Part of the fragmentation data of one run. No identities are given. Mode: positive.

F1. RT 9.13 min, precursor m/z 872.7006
BEGIN PEAKS
(226.9524 1.000)
(265.9673 0.261)
(362.9249 0.334)
(380.7562 0.223)
(430.9100 0.344)
(469.9281 0.258)
(559.5100 0.330)
(809.0497 0.244)
(861.0420 0.217)
(869.4943 0.265)
(869.6175 0.302)
(869.6815 0.309)
(870.5931 0.416)
(870.9197 0.320)
END PEAKS

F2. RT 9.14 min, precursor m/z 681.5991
BEGIN PEAKS
(123.0815 0.461)
(161.0216 0.413)
(199.0957 0.421)
(267.1194 0.723)
(365.1312 0.579)
(373.2120 0.405)
(399.1972 0.723)
(401.2287 1.000)
(402.2346 0.540)
(648.9354 0.579)
(659.4841 0.453)
(666.5552 0.453)
(678.6021 0.659)
(679.5432 0.627)
END PEAKS

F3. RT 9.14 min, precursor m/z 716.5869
BEGIN PEAKS
(173.1539 0.661)
(174.1639 0.384)
(214.1609 0.610)
(226.9531 1.000)
(231.1955 0.497)
(369.2618 0.469)
(397.2696 0.396)
(403.2128 0.424)
(404.3214 0.475)
(419.2023 0.356)
(712.4763 0.475)
(712.9921 0.384)
(713.5407 0.836)
(714.5403 0.701)
END PEAKS

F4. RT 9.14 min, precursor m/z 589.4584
BEGIN PEAKS
(89.0336 0.382)
(226.9519 0.863)
(247.1792 0.374)
(279.1589 0.389)
(462.2508 0.397)
(521.4254 0.404)
(528.1757 0.466)
(543.1468 0.389)
(558.4006 0.450)
(571.3755 0.412)
(586.4126 0.618)
(587.4216 1.000)
(587.5386 0.542)
(587.9162 0.404)
END PEAKS

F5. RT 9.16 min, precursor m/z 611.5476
BEGIN PEAKS
(155.0646 0.785)
(283.0935 0.754)
(283.2039 0.692)
(302.9562 0.708)
(329.2152 0.692)
(341.3172 0.692)
(381.2923 0.692)
(421.7677 0.692)
(484.8596 0.861)
(589.4019 0.723)
(590.0792 0.815)
(609.4166 1.000)
(609.4992 0.754)
(609.7456 0.954)
END PEAKS

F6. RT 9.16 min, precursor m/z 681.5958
BEGIN PEAKS
(293.9285 0.189)
(337.1091 0.277)
(349.7076 0.193)
(352.8271 0.201)
(365.1335 0.261)
(399.2087 0.250)
(401.2278 1.000)
(427.3030 0.269)
(429.2701 0.292)
(471.2973 0.265)
(504.3443 0.193)
(679.3037 0.197)
(679.3542 0.208)
(679.5420 0.367)
END PEAKS

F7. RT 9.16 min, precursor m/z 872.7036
BEGIN PEAKS
(226.9524 1.000)
(362.9290 0.505)
(371.2903 0.318)
(430.9163 0.292)
(559.5168 0.422)
(605.9033 0.385)
(674.9145 0.286)
(740.4991 0.307)
(741.8641 0.307)
(821.0521 0.328)
(869.6145 0.760)
(869.6577 0.740)
(869.8649 0.313)
(870.6502 0.755)
END PEAKS

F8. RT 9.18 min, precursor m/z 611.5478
BEGIN PEAKS
(215.0435 0.470)
(238.7742 0.419)
(267.1615 0.556)
(317.2149 0.462)
(329.2116 0.530)
(355.2517 0.590)
(383.2607 0.650)
(547.4349 0.445)
(567.6336 0.522)
(589.3995 1.000)
(603.4294 0.539)
(603.8544 0.436)
(609.4252 0.428)
(609.7578 0.410)
END PEAKS

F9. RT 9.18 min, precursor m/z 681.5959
BEGIN PEAKS
(233.1690 0.112)
(267.1203 0.184)
(337.1019 0.119)
(401.2315 1.000)
(402.2289 0.271)
(408.3234 0.144)
(411.3749 0.124)
(480.1046 0.119)
(635.4379 0.124)
(678.8126 0.170)
(679.5090 0.151)
(679.5560 0.204)
(679.8071 0.133)
(680.0041 0.119)
END PEAKS

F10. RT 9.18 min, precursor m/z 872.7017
BEGIN PEAKS
(226.9526 1.000)
(235.0859 0.332)
(265.9630 0.390)
(294.9382 0.376)
(362.9215 0.464)
(430.9125 0.376)
(469.9286 0.293)
(537.9080 0.512)
(854.6469 0.278)
(869.6761 0.483)
(870.6031 0.371)
(870.6774 0.581)
(870.9114 0.307)
(871.0733 0.288)
END PEAKS

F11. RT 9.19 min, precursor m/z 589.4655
BEGIN PEAKS
(247.1208 0.361)
(305.1276 0.385)
(320.8519 0.361)
(362.9283 0.369)
(365.1424 0.369)
(553.4907 0.418)
(576.0264 0.377)
(581.4944 0.451)
(584.6540 0.517)
(585.9240 0.361)
(587.4240 0.771)
(587.4620 0.467)
(587.5406 1.000)
(587.9330 0.434)
END PEAKS

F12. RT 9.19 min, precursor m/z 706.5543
BEGIN PEAKS
(158.9637 0.363)
(226.9521 1.000)
(362.9249 0.279)
(365.1410 0.704)
(430.9183 0.316)
(668.9730 0.240)
(690.4745 0.237)
(702.4991 0.324)
(703.5049 0.332)
(704.1512 0.235)
(704.4774 0.299)
(704.4977 0.201)
(704.5184 0.184)
(704.5366 0.335)
END PEAKS

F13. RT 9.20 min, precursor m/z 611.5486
BEGIN PEAKS
(111.0061 0.575)
(283.2548 0.632)
(300.2356 0.586)
(303.1611 0.724)
(355.2312 0.575)
(366.1287 0.586)
(389.1771 0.632)
(492.3907 0.621)
(589.3966 0.575)
(589.7422 0.655)
(607.9364 0.586)
(608.9567 0.667)
(609.4168 1.000)
(609.5086 0.736)
END PEAKS

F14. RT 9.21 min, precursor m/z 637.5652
BEGIN PEAKS
(158.9660 0.655)
(225.1151 0.213)
(226.9520 1.000)
(257.1358 0.242)
(283.2853 0.234)
(284.2697 0.217)
(311.2961 0.226)
(353.2273 0.319)
(406.3526 0.226)
(413.3331 0.213)
(590.4088 0.268)
(634.4971 0.285)
(635.4442 0.259)
(635.5026 0.430)
END PEAKS

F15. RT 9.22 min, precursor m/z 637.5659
BEGIN PEAKS
(129.9879 0.585)
(158.9619 0.718)
(180.9628 0.341)
(198.1155 0.415)
(212.9750 0.422)
(226.9543 0.644)
(280.8300 0.385)
(307.1801 0.363)
(391.0700 0.370)
(391.2548 0.407)
(529.1694 0.378)
(567.3251 0.363)
(635.4789 1.000)
(635.5167 0.481)
END PEAKS

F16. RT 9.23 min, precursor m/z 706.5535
BEGIN PEAKS
(158.9617 0.296)
(226.9511 1.000)
(227.9531 0.279)
(265.9646 0.555)
(294.9322 0.352)
(362.9232 0.518)
(365.1351 0.879)
(366.1402 0.393)
(651.1883 0.287)
(686.4728 0.364)
(703.5143 0.417)
(704.0027 0.348)
(704.5006 0.498)
(704.8008 0.628)
END PEAKS

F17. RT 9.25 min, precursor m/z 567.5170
BEGIN PEAKS
(124.8842 0.203)
(128.9478 0.218)
(158.9635 0.929)
(197.0895 0.233)
(226.9506 1.000)
(227.9662 0.203)
(228.9912 0.244)
(327.3382 0.223)
(474.4261 0.289)
(496.1082 0.218)
(533.5146 0.244)
(536.9144 0.279)
(564.8932 0.213)
(565.9001 0.223)
END PEAKS

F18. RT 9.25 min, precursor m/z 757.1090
BEGIN PEAKS
(158.9626 0.221)
(226.9538 0.539)
(265.9671 0.256)
(362.9299 0.205)
(727.5082 0.366)
(728.0078 0.436)
(728.5056 0.305)
(742.4765 0.196)
(753.5452 0.369)
(753.6126 0.228)
(754.5197 0.292)
(754.9967 0.247)
(755.5227 0.385)
(755.5975 1.000)
END PEAKS

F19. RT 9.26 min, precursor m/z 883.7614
BEGIN PEAKS
(158.9645 1.000)
(175.1518 0.323)
(226.9533 0.713)
(344.0786 0.286)
(350.9363 0.297)
(362.9237 0.354)
(498.3209 0.302)
(602.9207 0.292)
(629.3989 0.406)
(671.4019 0.292)
(871.8378 0.375)
(880.5875 0.375)
(881.6250 0.411)
(881.6921 0.417)
END PEAKS

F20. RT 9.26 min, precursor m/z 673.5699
BEGIN PEAKS
(129.9881 0.591)
(158.9670 0.369)
(226.9506 0.823)
(265.9609 1.000)
(361.2383 0.379)
(362.2047 0.338)
(362.9266 0.419)
(401.9348 0.763)
(430.9203 0.429)
(469.9202 0.354)
(605.4471 0.586)
(670.5138 0.455)
(670.9537 0.429)
(671.5107 0.384)
END PEAKS

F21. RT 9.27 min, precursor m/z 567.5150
BEGIN PEAKS
(73.0613 0.163)
(90.9746 0.170)
(158.9623 0.386)
(189.9504 0.131)
(191.0620 0.144)
(216.1181 0.137)
(226.9535 1.000)
(265.9636 0.134)
(307.1527 0.147)
(391.2555 0.196)
(406.8663 0.160)
(502.1244 0.141)
(536.8785 0.157)
(565.4869 0.154)
END PEAKS

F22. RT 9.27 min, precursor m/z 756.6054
BEGIN PEAKS
(226.9494 1.000)
(344.1124 0.441)
(364.9277 0.457)
(365.1445 0.835)
(469.3083 0.457)
(555.0781 0.457)
(555.3264 0.472)
(604.9694 0.449)
(727.5170 0.520)
(728.0061 0.457)
(753.5732 0.582)
(754.5605 0.488)
(754.6287 0.528)
(754.8425 0.724)
END PEAKS

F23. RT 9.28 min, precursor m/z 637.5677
BEGIN PEAKS
(158.9654 0.727)
(162.9557 0.286)
(226.9514 1.000)
(312.2883 0.242)
(353.2317 0.392)
(431.2142 0.234)
(471.3438 0.211)
(488.3137 0.207)
(589.4386 0.229)
(604.9107 0.238)
(606.9323 0.251)
(634.4990 0.207)
(634.7738 0.207)
(635.9396 0.247)
END PEAKS

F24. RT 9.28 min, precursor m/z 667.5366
BEGIN PEAKS
(226.9493 1.000)
(265.9649 0.366)
(311.2929 0.339)
(362.9302 0.541)
(566.8788 0.306)
(599.4445 0.470)
(626.4673 0.328)
(650.3067 0.300)
(663.5167 0.432)
(664.4231 0.568)
(664.5156 0.579)
(665.4714 0.475)
(665.6675 0.317)
(665.9650 0.563)
END PEAKS

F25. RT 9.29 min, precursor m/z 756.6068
BEGIN PEAKS
(129.9891 0.868)
(226.9535 0.717)
(265.9660 0.764)
(365.1396 0.802)
(411.3666 0.670)
(430.9117 0.698)
(715.0221 0.642)
(749.0934 0.642)
(753.5192 0.793)
(753.5326 0.859)
(753.5549 0.651)
(753.6182 0.840)
(754.5186 1.000)
(755.0068 0.736)
END PEAKS

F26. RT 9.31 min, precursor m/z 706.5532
BEGIN PEAKS
(158.9634 0.273)
(226.9528 1.000)
(265.9626 0.293)
(365.1374 0.637)
(366.1383 0.445)
(430.9088 0.293)
(686.3414 0.309)
(686.4560 0.238)
(702.7654 0.250)
(703.5039 0.758)
(703.5640 0.457)
(703.9866 0.606)
(704.2137 0.246)
(704.5027 0.488)
END PEAKS

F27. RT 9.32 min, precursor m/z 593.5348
BEGIN PEAKS
(158.9618 0.576)
(171.1718 0.500)
(184.8866 0.532)
(203.0806 0.522)
(252.8710 0.783)
(296.2894 0.511)
(319.0800 0.532)
(366.9392 0.554)
(500.5917 0.543)
(538.1821 0.565)
(589.7362 0.576)
(590.0789 1.000)
(590.4267 0.793)
(591.4730 0.717)
END PEAKS

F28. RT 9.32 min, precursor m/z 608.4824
BEGIN PEAKS
(129.9894 0.843)
(158.9618 0.741)
(167.1347 0.517)
(195.1013 0.573)
(226.9532 1.000)
(253.2221 0.551)
(267.1513 0.584)
(384.0391 0.641)
(571.4134 0.551)
(573.8942 0.528)
(589.3843 0.539)
(589.7364 0.854)
(590.0809 0.663)
(606.4854 0.696)
END PEAKS

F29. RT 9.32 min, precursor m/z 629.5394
BEGIN PEAKS
(75.9689 0.058)
(163.1483 0.062)
(245.9558 0.054)
(315.1459 0.058)
(317.1732 1.000)
(318.1706 0.085)
(318.8137 0.056)
(319.1855 0.086)
(319.2292 0.054)
(335.2974 0.060)
(347.2167 0.064)
(375.2563 0.098)
(418.2603 0.056)
(488.2776 0.059)
END PEAKS

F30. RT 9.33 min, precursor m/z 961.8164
BEGIN PEAKS
(158.9668 0.967)
(226.9491 0.861)
(362.9267 0.528)
(363.9324 0.463)
(391.9236 0.431)
(631.4581 0.431)
(843.5699 0.447)
(895.4940 0.487)
(930.6559 0.617)
(936.2880 0.569)
(937.9742 0.455)
(958.6561 0.487)
(959.6612 1.000)
(959.6998 0.878)
END PEAKS

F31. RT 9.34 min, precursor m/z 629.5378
BEGIN PEAKS
(108.0925 0.081)
(141.0709 0.099)
(185.1305 0.082)
(295.1855 0.090)
(317.1739 1.000)
(318.1718 0.280)
(323.3853 0.098)
(347.2191 0.090)
(387.2461 0.118)
(624.2299 0.081)
(626.5073 0.166)
(627.4617 0.122)
(627.5071 0.127)
(628.0315 0.105)
END PEAKS

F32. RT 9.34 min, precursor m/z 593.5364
BEGIN PEAKS
(179.1700 0.377)
(179.8974 0.360)
(181.0140 0.368)
(308.2028 0.386)
(320.8986 0.491)
(335.2174 0.368)
(366.1445 0.386)
(379.2773 0.447)
(400.2672 0.377)
(437.4265 0.421)
(589.6030 0.403)
(589.7363 1.000)
(590.0764 0.465)
(590.4145 0.430)
END PEAKS

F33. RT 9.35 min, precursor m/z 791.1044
BEGIN PEAKS
(226.9496 0.478)
(265.9573 0.179)
(430.9116 0.304)
(756.5296 1.000)
(757.0287 0.681)
(757.5317 0.451)
(758.0455 0.211)
(759.0362 0.173)
(776.7410 0.158)
(787.5654 0.182)
(787.8586 0.143)
(788.5742 0.246)
(789.5740 0.254)
(789.5984 0.237)
END PEAKS

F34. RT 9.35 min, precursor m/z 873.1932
BEGIN PEAKS
(226.9536 1.000)
(265.9600 0.285)
(362.9307 0.371)
(362.9717 0.296)
(430.9080 0.285)
(469.9227 0.247)
(498.9055 0.255)
(537.9002 0.292)
(673.9026 0.296)
(854.7617 0.229)
(869.6491 0.259)
(870.6214 0.266)
(871.6081 0.491)
(871.6407 0.585)
END PEAKS

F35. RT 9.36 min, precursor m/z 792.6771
BEGIN PEAKS
(158.9660 0.110)
(226.9548 0.231)
(265.9656 0.102)
(367.2034 0.105)
(376.3268 0.093)
(449.2844 0.104)
(486.2758 0.073)
(504.2975 0.081)
(630.5438 0.073)
(631.5352 0.090)
(756.5265 1.000)
(757.0298 0.720)
(757.5336 0.231)
(790.5884 0.074)
END PEAKS

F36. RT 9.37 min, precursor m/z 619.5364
BEGIN PEAKS
(65.0020 0.491)
(90.9829 0.412)
(141.0522 0.474)
(157.8286 0.465)
(209.1173 0.430)
(211.0933 0.746)
(215.1198 0.535)
(281.9283 0.412)
(413.9569 0.447)
(523.6368 0.439)
(584.9147 0.456)
(616.0893 0.430)
(617.4545 1.000)
(617.9004 0.632)
END PEAKS

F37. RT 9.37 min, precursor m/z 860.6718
BEGIN PEAKS
(158.9654 0.184)
(193.1238 0.118)
(226.9533 0.136)
(603.4142 0.168)
(603.4744 0.128)
(682.8656 0.112)
(731.7997 0.124)
(792.5958 1.000)
(793.5961 0.455)
(794.6043 0.341)
(834.2369 0.116)
(857.6544 0.317)
(858.6078 0.132)
(858.6599 0.122)
END PEAKS

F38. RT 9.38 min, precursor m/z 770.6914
BEGIN PEAKS
(226.9517 1.000)
(227.9597 0.211)
(245.2226 0.211)
(262.2544 0.449)
(265.9663 0.399)
(362.9293 0.941)
(365.1366 0.253)
(430.9167 0.267)
(469.9311 0.216)
(566.8753 0.239)
(572.5438 0.418)
(590.5404 0.520)
(591.5442 0.306)
(753.6024 0.275)
END PEAKS

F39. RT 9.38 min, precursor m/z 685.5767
BEGIN PEAKS
(226.9504 0.210)
(265.9636 0.151)
(362.9294 0.146)
(401.2304 1.000)
(402.2356 0.199)
(403.2468 0.122)
(469.9282 0.108)
(570.7325 0.121)
(619.5129 0.118)
(620.4850 0.111)
(655.4597 0.144)
(667.4724 0.179)
(683.4826 0.229)
(683.5406 0.497)
END PEAKS

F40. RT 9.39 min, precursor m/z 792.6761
BEGIN PEAKS
(265.9568 0.111)
(376.3071 0.121)
(429.2598 0.100)
(482.3058 0.155)
(513.3220 0.143)
(612.5366 0.122)
(756.4067 0.118)
(756.5259 1.000)
(757.0254 0.641)
(757.5298 0.343)
(758.0388 0.111)
(758.4410 0.103)
(758.5439 0.134)
(791.0723 0.106)
END PEAKS

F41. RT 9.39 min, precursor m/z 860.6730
BEGIN PEAKS
(158.9653 0.149)
(226.9505 0.210)
(247.0610 0.138)
(376.3155 0.124)
(425.1973 0.092)
(427.2910 0.100)
(756.5182 0.113)
(792.5969 1.000)
(793.5994 0.457)
(794.5867 0.108)
(857.6710 0.423)
(858.6765 0.196)
(859.0990 0.136)
(860.6604 0.177)
END PEAKS

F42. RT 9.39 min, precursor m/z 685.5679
BEGIN PEAKS
(158.9610 0.246)
(226.9446 0.216)
(331.2170 0.162)
(362.9243 0.280)
(399.2076 0.317)
(401.2285 1.000)
(402.2345 0.403)
(638.6741 0.155)
(667.4708 0.155)
(667.5838 0.146)
(681.9782 0.166)
(683.4954 0.364)
(683.5508 0.456)
(683.6315 0.230)
END PEAKS

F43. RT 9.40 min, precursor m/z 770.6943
BEGIN PEAKS
(158.9610 0.259)
(226.9510 1.000)
(262.2540 0.702)
(263.2534 0.188)
(294.9344 0.212)
(328.3176 0.242)
(362.9297 0.492)
(365.1371 0.330)
(430.9153 0.422)
(514.3481 0.173)
(566.8892 0.231)
(572.5432 0.341)
(745.1607 0.225)
(752.6046 0.281)
END PEAKS

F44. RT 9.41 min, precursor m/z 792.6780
BEGIN PEAKS
(124.1565 0.129)
(129.9888 0.142)
(203.0554 0.160)
(226.9516 0.177)
(246.2119 0.114)
(265.9596 0.181)
(301.1632 0.119)
(756.5294 0.736)
(757.0291 1.000)
(757.5321 0.564)
(758.0271 0.386)
(760.0286 0.108)
(789.5826 0.123)
(790.5464 0.179)
END PEAKS

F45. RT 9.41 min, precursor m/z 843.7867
BEGIN PEAKS
(129.9883 0.188)
(158.9645 0.120)
(216.9235 0.113)
(226.9531 0.238)
(265.9643 0.102)
(307.1873 0.096)
(433.3430 1.000)
(434.3452 0.191)
(451.3560 0.193)
(561.3356 0.096)
(756.5335 0.101)
(839.6701 0.152)
(840.6655 0.161)
(841.6556 0.104)
END PEAKS

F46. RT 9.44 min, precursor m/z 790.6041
BEGIN PEAKS
(158.9635 0.078)
(226.9527 0.209)
(243.9521 0.085)
(265.9620 0.101)
(401.9351 0.073)
(430.9133 0.091)
(744.8412 0.095)
(756.5272 0.731)
(757.0309 1.000)
(757.5333 0.521)
(758.0299 0.176)
(758.5505 0.103)
(764.5219 0.093)
(787.5803 0.122)
END PEAKS

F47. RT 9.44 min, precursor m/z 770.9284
BEGIN PEAKS
(129.9865 0.178)
(158.9645 0.401)
(226.9531 1.000)
(262.2489 0.144)
(265.9630 0.142)
(294.9382 0.117)
(362.9288 0.142)
(430.9185 0.146)
(483.2815 0.144)
(485.2858 0.120)
(485.3470 0.158)
(631.9484 0.120)
(767.5413 0.107)
(767.8039 0.113)
END PEAKS

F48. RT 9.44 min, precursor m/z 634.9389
BEGIN PEAKS
(151.0817 0.160)
(158.9640 0.735)
(197.9672 0.157)
(217.0396 0.141)
(226.1056 0.138)
(226.9512 1.000)
(227.0030 0.152)
(351.2607 0.138)
(457.6591 0.152)
(497.0081 0.127)
(589.7444 0.166)
(599.5031 0.141)
(631.9441 0.387)
(632.4530 0.307)
END PEAKS

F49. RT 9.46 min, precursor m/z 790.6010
BEGIN PEAKS
(226.9531 0.250)
(265.9651 0.117)
(362.9146 0.076)
(430.9092 0.109)
(498.9182 0.067)
(664.0751 0.068)
(705.1063 0.064)
(720.5612 0.075)
(756.5291 0.785)
(757.0310 1.000)
(757.5223 0.236)
(758.0366 0.177)
(773.2137 0.068)
(776.4408 0.063)
END PEAKS

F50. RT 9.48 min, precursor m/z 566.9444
BEGIN PEAKS
(148.1436 0.125)
(158.9640 0.779)
(203.7814 0.133)
(226.9514 1.000)
(226.9777 0.160)
(252.9598 0.128)
(255.0610 0.117)
(299.3101 0.122)
(310.3134 0.207)
(327.0615 0.130)
(335.1412 0.112)
(344.3151 0.117)
(451.0851 0.120)
(502.4137 0.114)
END PEAKS

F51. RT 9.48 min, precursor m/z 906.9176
BEGIN PEAKS
(158.9654 0.182)
(225.1111 0.083)
(226.9516 1.000)
(294.9414 0.119)
(362.9267 0.350)
(430.9177 0.319)
(498.8956 0.107)
(566.8972 0.101)
(583.8799 0.083)
(662.4721 0.081)
(872.6123 0.193)
(903.6581 0.102)
(904.6703 0.159)
(904.9577 0.084)
END PEAKS

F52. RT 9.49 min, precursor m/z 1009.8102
BEGIN PEAKS
(116.9135 0.133)
(129.9869 0.178)
(158.9633 0.252)
(226.9514 1.000)
(227.9604 0.169)
(265.9635 0.297)
(362.9281 0.217)
(409.2238 0.130)
(430.9082 0.142)
(430.9145 0.160)
(431.9068 0.176)
(498.8981 0.240)
(625.8548 0.140)
(731.5453 0.142)
END PEAKS

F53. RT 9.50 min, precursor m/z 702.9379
BEGIN PEAKS
(158.9649 0.829)
(159.9688 0.110)
(226.9519 1.000)
(246.0963 0.118)
(265.9592 0.145)
(295.9849 0.104)
(302.1058 0.104)
(314.1513 0.112)
(362.9314 0.222)
(380.7301 0.114)
(430.9091 0.171)
(467.8139 0.110)
(669.9601 0.110)
(701.1721 0.110)
END PEAKS

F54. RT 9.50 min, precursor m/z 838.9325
BEGIN PEAKS
(226.9521 0.953)
(265.9669 0.133)
(294.9361 0.188)
(362.9261 0.724)
(363.9309 0.134)
(401.9356 0.120)
(430.9157 1.000)
(469.9223 0.125)
(498.9036 0.294)
(566.8891 0.348)
(634.8754 0.130)
(702.8608 0.213)
(757.0296 0.171)
(835.5768 0.128)
END PEAKS

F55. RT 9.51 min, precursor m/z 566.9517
BEGIN PEAKS
(90.9808 0.126)
(158.9635 0.866)
(159.9663 0.121)
(171.0730 0.124)
(219.2158 0.159)
(225.1378 0.145)
(226.9507 1.000)
(228.0353 0.134)
(270.9448 0.137)
(282.2762 0.210)
(359.8697 0.118)
(452.4583 0.121)
(565.3611 0.148)
(565.3952 0.301)
END PEAKS

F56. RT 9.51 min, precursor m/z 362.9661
BEGIN PEAKS
(90.9732 0.225)
(158.9656 0.513)
(164.9184 0.186)
(169.8424 0.182)
(210.2529 0.203)
(226.9513 1.000)
(279.9510 0.220)
(293.1182 0.271)
(303.1956 0.199)
(303.2336 0.208)
(305.2176 0.220)
(343.2234 0.237)
(361.2210 0.254)
(361.2539 0.339)
END PEAKS

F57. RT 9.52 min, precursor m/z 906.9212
BEGIN PEAKS
(226.9509 1.000)
(294.9330 0.201)
(362.9243 0.673)
(430.9135 0.587)
(431.9185 0.178)
(498.8997 0.553)
(566.8873 0.507)
(634.8790 0.436)
(702.8727 0.162)
(838.8344 0.210)
(872.6172 0.171)
(873.1011 0.192)
(903.6716 0.187)
(903.7148 0.171)
END PEAKS

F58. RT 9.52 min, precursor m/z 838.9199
BEGIN PEAKS
(97.9905 0.073)
(129.9910 0.118)
(158.9631 0.421)
(197.9808 0.072)
(226.9518 1.000)
(228.9548 0.096)
(362.9282 0.359)
(363.9255 0.114)
(401.1068 0.072)
(430.9115 0.240)
(498.9057 0.091)
(566.8935 0.101)
(597.4947 0.074)
(818.2366 0.078)
END PEAKS

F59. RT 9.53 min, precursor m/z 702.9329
BEGIN PEAKS
(135.1217 0.044)
(158.9633 0.095)
(216.9257 0.051)
(226.9519 1.000)
(227.9552 0.077)
(293.2003 0.046)
(294.9403 0.153)
(362.9266 0.261)
(363.9264 0.073)
(365.1364 0.127)
(430.9143 0.247)
(431.9112 0.082)
(498.9001 0.047)
(566.8887 0.054)
END PEAKS

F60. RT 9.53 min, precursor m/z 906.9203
BEGIN PEAKS
(158.9637 0.161)
(226.9518 1.000)
(294.9360 0.124)
(362.9261 0.606)
(365.1347 0.131)
(430.9160 0.700)
(431.9171 0.133)
(498.9021 0.498)
(566.8960 0.131)
(634.8791 0.330)
(702.8608 0.347)
(770.8431 0.259)
(872.6165 0.195)
(903.6717 0.152)
END PEAKS

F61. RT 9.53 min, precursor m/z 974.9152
BEGIN PEAKS
(158.9628 0.416)
(223.9701 0.082)
(226.9511 1.000)
(227.9549 0.106)
(276.2011 0.079)
(294.9353 0.221)
(362.9272 0.438)
(370.2003 0.081)
(430.9095 0.271)
(498.8980 0.287)
(566.8901 0.083)
(702.8835 0.086)
(971.7508 0.086)
(972.7669 0.136)
END PEAKS

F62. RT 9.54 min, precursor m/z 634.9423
BEGIN PEAKS
(90.9752 0.129)
(97.9276 0.071)
(120.9864 0.075)
(133.1021 0.080)
(141.0543 0.074)
(158.9644 0.399)
(162.9354 0.084)
(226.9514 1.000)
(307.1736 0.086)
(363.9293 0.071)
(389.2599 0.071)
(602.4336 0.072)
(632.5131 0.078)
(632.9344 0.075)
END PEAKS

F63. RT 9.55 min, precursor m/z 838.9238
BEGIN PEAKS
(124.9424 0.049)
(158.9636 0.267)
(226.9522 1.000)
(227.9594 0.158)
(228.9559 0.070)
(294.9395 0.058)
(362.9300 0.300)
(363.9249 0.052)
(366.9177 0.070)
(384.9880 0.049)
(430.9132 0.341)
(498.8954 0.063)
(634.8638 0.058)
(768.6108 0.064)
END PEAKS

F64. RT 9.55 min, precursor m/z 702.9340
BEGIN PEAKS
(90.9798 0.054)
(134.8700 0.051)
(158.9657 0.395)
(226.9521 1.000)
(294.9415 0.076)
(362.9283 0.134)
(365.1411 0.066)
(401.2349 0.113)
(430.9163 0.122)
(496.3270 0.051)
(499.3797 0.053)
(559.0167 0.058)
(687.7383 0.058)
(700.5377 0.052)
END PEAKS

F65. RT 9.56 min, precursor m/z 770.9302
BEGIN PEAKS
(158.9655 0.117)
(226.9529 1.000)
(227.9576 0.062)
(262.2610 0.076)
(294.9389 0.056)
(362.9301 0.466)
(363.9279 0.057)
(430.9142 0.339)
(431.9247 0.070)
(498.9055 0.199)
(566.8915 0.116)
(590.5442 0.055)
(634.8688 0.112)
(769.1898 0.085)
END PEAKS

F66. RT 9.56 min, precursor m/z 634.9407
BEGIN PEAKS
(62.0291 0.083)
(110.8703 0.107)
(156.9505 0.095)
(158.9653 0.544)
(226.9529 1.000)
(227.9578 0.159)
(229.0341 0.090)
(265.9620 0.130)
(296.1535 0.087)
(362.9308 0.139)
(502.9945 0.087)
(519.4045 0.099)
(632.5103 0.118)
(633.4241 0.130)
END PEAKS

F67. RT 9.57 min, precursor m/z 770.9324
BEGIN PEAKS
(90.9778 0.066)
(158.9645 0.542)
(186.2224 0.058)
(197.1206 0.080)
(226.1238 0.055)
(226.9519 1.000)
(227.9602 0.072)
(228.9464 0.065)
(262.2519 0.081)
(362.9266 0.237)
(367.1723 0.056)
(430.9104 0.150)
(515.3147 0.064)
(631.4496 0.055)
END PEAKS

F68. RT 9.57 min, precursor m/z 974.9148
BEGIN PEAKS
(158.9636 0.208)
(226.9518 1.000)
(227.9588 0.066)
(294.9452 0.121)
(362.9245 0.295)
(430.9146 0.391)
(431.9224 0.074)
(498.9042 0.144)
(566.8904 0.096)
(634.8758 0.066)
(702.8590 0.100)
(971.7076 0.068)
(971.7335 0.061)
(972.9305 0.082)
END PEAKS

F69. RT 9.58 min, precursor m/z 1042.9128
BEGIN PEAKS
(158.9675 0.205)
(226.9529 1.000)
(294.9381 0.316)
(362.9257 0.544)
(362.9635 0.156)
(363.9412 0.154)
(430.9135 0.714)
(498.9048 0.579)
(566.8821 0.491)
(634.8735 0.326)
(702.8615 0.509)
(770.8581 0.569)
(838.8304 0.503)
(906.8199 0.324)
END PEAKS

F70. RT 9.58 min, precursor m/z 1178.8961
BEGIN PEAKS
(226.9521 0.958)
(294.9369 0.239)
(362.9237 0.225)
(430.9149 1.000)
(498.9047 0.443)
(537.9248 0.270)
(566.8849 0.585)
(634.8795 0.443)
(702.8605 0.315)
(770.8486 0.592)
(838.8287 0.208)
(906.8192 0.387)
(1042.8055 0.374)
(1110.8024 0.398)
END PEAKS

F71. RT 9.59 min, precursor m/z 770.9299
BEGIN PEAKS
(90.9771 0.035)
(158.9653 0.618)
(226.9523 1.000)
(227.9546 0.047)
(294.9429 0.109)
(330.1947 0.031)
(362.9247 0.109)
(363.9270 0.049)
(430.9130 0.162)
(485.2825 0.039)
(491.3112 0.031)
(498.9033 0.032)
(565.1168 0.039)
(757.7114 0.036)
END PEAKS

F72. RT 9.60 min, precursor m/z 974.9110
BEGIN PEAKS
(158.9638 0.169)
(226.9522 0.723)
(294.9404 0.129)
(362.9267 0.552)
(430.9147 1.000)
(431.9176 0.203)
(498.9053 0.284)
(566.8860 0.458)
(567.8857 0.165)
(634.8786 0.271)
(702.8664 0.352)
(770.8597 0.149)
(838.8480 0.157)
(906.8200 0.068)
END PEAKS

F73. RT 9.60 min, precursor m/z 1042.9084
BEGIN PEAKS
(158.9666 0.262)
(226.9519 1.000)
(227.9579 0.051)
(265.9638 0.052)
(294.9360 0.088)
(362.9280 0.345)
(362.9808 0.062)
(430.9163 0.363)
(498.9027 0.100)
(499.9030 0.047)
(566.8910 0.136)
(702.8717 0.066)
(770.8638 0.047)
(771.8558 0.048)
END PEAKS

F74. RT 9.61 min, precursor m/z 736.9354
BEGIN PEAKS
(158.9641 0.215)
(211.9697 0.078)
(226.9526 1.000)
(265.9666 0.165)
(294.9460 0.099)
(362.9270 0.791)
(430.9122 0.492)
(498.9044 0.282)
(499.9055 0.099)
(566.8884 0.203)
(634.8741 0.280)
(641.1550 0.086)
(702.8608 0.175)
(733.5394 0.078)
END PEAKS

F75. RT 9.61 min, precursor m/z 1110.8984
BEGIN PEAKS
(158.9655 0.124)
(226.9526 1.000)
(227.9499 0.189)
(362.9268 0.484)
(430.9167 0.567)
(498.9042 0.305)
(500.9080 0.147)
(566.8936 0.511)
(634.8730 0.162)
(702.8669 0.403)
(838.8407 0.335)
(839.8560 0.122)
(906.8352 0.189)
(974.8150 0.289)
END PEAKS

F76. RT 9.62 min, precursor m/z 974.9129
BEGIN PEAKS
(90.9764 0.037)
(158.9645 0.289)
(226.9529 1.000)
(227.9556 0.041)
(294.9411 0.087)
(362.9288 0.234)
(430.9149 0.250)
(498.9002 0.104)
(566.8902 0.053)
(634.8726 0.060)
END PEAKS

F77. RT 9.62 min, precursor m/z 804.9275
BEGIN PEAKS
(158.9633 0.281)
(226.9533 1.000)
(265.9644 0.082)
(362.9292 0.384)
(363.9255 0.088)
(430.9139 0.852)
(431.9193 0.078)
(432.9227 0.106)
(498.9005 0.356)
(566.8844 0.139)
(568.8776 0.079)
(702.8640 0.141)
(770.8475 0.085)
(802.1136 0.101)
END PEAKS

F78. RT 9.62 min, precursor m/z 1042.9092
BEGIN PEAKS
(158.9653 0.246)
(226.9525 1.000)
(294.9434 0.273)
(362.9275 0.599)
(430.9159 0.940)
(498.9060 0.502)
(566.8901 0.535)
(634.8773 0.390)
(702.8665 0.346)
(770.8534 0.264)
(771.8541 0.127)
(838.8366 0.203)
(906.8337 0.268)
(907.8211 0.142)
END PEAKS

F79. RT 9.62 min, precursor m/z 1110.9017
BEGIN PEAKS
(158.9655 0.238)
(226.9522 1.000)
(294.9446 0.101)
(362.9314 0.637)
(363.9217 0.077)
(430.9139 0.551)
(431.9194 0.077)
(498.9046 0.199)
(566.8939 0.295)
(634.8777 0.116)
(702.8597 0.181)
(770.8445 0.103)
(838.8323 0.075)
(838.8468 0.120)
END PEAKS

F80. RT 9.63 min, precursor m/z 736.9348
BEGIN PEAKS
(158.9666 0.165)
(226.9525 1.000)
(265.9666 0.051)
(281.9422 0.040)
(294.9411 0.083)
(362.9275 0.410)
(430.9151 0.393)
(498.9027 0.165)
(566.8892 0.228)
(634.8818 0.049)
(702.8639 0.088)
(703.8764 0.040)
(733.5443 0.049)
(735.0431 0.057)
END PEAKS

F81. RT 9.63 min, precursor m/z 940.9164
BEGIN PEAKS
(158.9641 0.223)
(226.9523 1.000)
(227.9569 0.090)
(294.9411 0.170)
(362.9284 0.630)
(430.9159 0.522)
(431.9183 0.094)
(498.9016 0.217)
(566.8928 0.172)
(634.8780 0.208)
(702.8685 0.189)
(770.8610 0.154)
(838.8337 0.117)
(906.8386 0.111)
END PEAKS

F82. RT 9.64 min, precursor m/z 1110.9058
BEGIN PEAKS
(158.9646 0.189)
(226.9519 1.000)
(227.9509 0.118)
(362.9283 0.440)
(430.9129 0.640)
(498.9010 0.549)
(566.8900 0.361)
(634.8775 0.266)
(702.8695 0.289)
(770.8481 0.167)
(838.8435 0.191)
(906.8375 0.155)
(974.8011 0.198)
(1008.8159 0.085)
END PEAKS

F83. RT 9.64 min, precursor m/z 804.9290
BEGIN PEAKS
(158.9640 0.279)
(226.9522 1.000)
(294.9365 0.129)
(362.9294 0.560)
(401.9399 0.112)
(430.9174 0.505)
(431.9162 0.134)
(498.8981 0.141)
(500.9046 0.089)
(566.8925 0.195)
(634.8761 0.156)
(702.8770 0.214)
(770.8544 0.083)
(780.8200 0.073)
END PEAKS

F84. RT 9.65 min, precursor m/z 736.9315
BEGIN PEAKS
(158.9660 0.288)
(213.0306 0.060)
(226.9521 1.000)
(227.9593 0.067)
(294.9383 0.094)
(362.9260 0.441)
(363.9360 0.058)
(364.9204 0.060)
(430.9146 0.651)
(498.9054 0.178)
(566.8979 0.072)
(634.8785 0.074)
(669.9051 0.053)
(702.8597 0.086)
END PEAKS

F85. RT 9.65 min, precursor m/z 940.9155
BEGIN PEAKS
(158.9630 0.324)
(226.9524 1.000)
(294.9409 0.141)
(362.9212 0.436)
(430.9166 0.544)
(432.9143 0.164)
(498.8956 0.182)
(566.8879 0.127)
(568.8953 0.116)
(634.8701 0.187)
(702.8657 0.171)
(770.8704 0.102)
(838.8445 0.149)
(906.8163 0.127)
END PEAKS

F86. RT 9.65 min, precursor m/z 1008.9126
BEGIN PEAKS
(158.9636 0.266)
(226.9532 1.000)
(294.9391 0.132)
(362.9264 0.363)
(430.9123 0.371)
(430.9751 0.134)
(431.9255 0.150)
(498.9023 0.243)
(566.8895 0.193)
(634.8788 0.189)
(838.8456 0.294)
(906.8342 0.290)
(940.8354 0.191)
(1006.6998 0.158)
END PEAKS

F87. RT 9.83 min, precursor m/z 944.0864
BEGIN PEAKS
(144.1003 0.836)
(201.1299 0.821)
(228.1341 0.895)
(307.1971 0.955)
(317.1574 0.791)
(349.8156 0.880)
(361.2470 0.776)
(465.5279 0.791)
(560.6703 0.806)
(586.3559 0.791)
(601.3829 0.791)
(635.3813 1.000)
(717.4617 0.791)
(811.5246 0.865)
END PEAKS

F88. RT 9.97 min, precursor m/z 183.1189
BEGIN PEAKS
(58.9558 0.138)
(88.9305 0.129)
(97.9694 1.000)
(98.9696 0.188)
(100.9301 0.150)
(113.9636 0.305)
(125.0619 0.215)
(129.0877 0.121)
(129.9635 0.111)
(141.0657 0.111)
(141.9719 0.113)
(143.9618 0.104)
(170.0833 0.115)
(177.9099 0.119)
END PEAKS

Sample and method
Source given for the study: LapTop
Acquired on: maXis
Study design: 47 runs from 96-well plate positions, measured on a maXis instrument.
Project: LapTop v2
MassIVE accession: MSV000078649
